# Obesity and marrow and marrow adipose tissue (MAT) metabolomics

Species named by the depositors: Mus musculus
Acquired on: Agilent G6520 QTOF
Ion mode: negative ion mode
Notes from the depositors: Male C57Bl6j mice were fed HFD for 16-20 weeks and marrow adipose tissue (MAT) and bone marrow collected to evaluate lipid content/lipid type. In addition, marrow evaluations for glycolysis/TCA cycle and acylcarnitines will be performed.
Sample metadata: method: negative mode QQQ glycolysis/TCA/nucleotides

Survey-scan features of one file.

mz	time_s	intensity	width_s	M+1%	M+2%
260.921	1554	1.5e3	154	-	-
398.866	1554	1.5e3	96	-	-
329.925	1555	1.1e3	83	-	-
212.929	1555	8.2e2	9	-	-
238.981	1555	7.9e2	9	-	-
290.907	1557	1.4e3	18	-	-
212.932	1557	8.8e2	21	-	-
233.061	1560	8.8e2	24	-	-
430.838	1561	9.8e2	79	-	-
235.924	1563	8.1e2	36	-	-
339.033	1565	9.3e2	13	-	-
488.285	1567	1.2e3	19	-	-
195.811	1571	1.0e3	7	-	-
472.254	1572	7.7e2	6	-	-
367.890	1573	9.7e2	137	-	-
59.015	1574	1.2e3	10	-	-
284.269	1574	7.8e2	16	-	-
94.982	1576	1.3e3	41	-	-
173.077	1579	8.4e2	108	-	-
290.911	1580	1.4e3	15	-	-
294.890	1581	1.1e3	22	-	-
339.031	1581	8.9e2	11	-	-
294.894	1582	9.6e2	13	-	-
289.100	1582	7.9e2	7	-	-
238.980	1587	8.3e2	30	-	-
371.870	1588	8.0e2	38	-	-
513.294	1589	8.0e2	8	-	-
601.952	1591	1.1e3	15	-	-
268.905	1591	8.7e2	17	-	-
233.061	1592	7.8e2	10	-	-
440.875	1594	1.6e3	52	-	-
365.893	1596	1.4e3	17	-	-
502.266	1598	9.8e2	6	-	-
338.973	1599	8.5e2	5	-	-
214.916	1600	9.5e2	91	-	-
673.336	1600	9.0e2	7	-	-
531.302	1600	7.9e2	16	-	-
518.855	1601	8.2e2	16	-	-
418.233	1602	8.8e2	26	-	-
471.258	1603	8.4e2	8	-	-
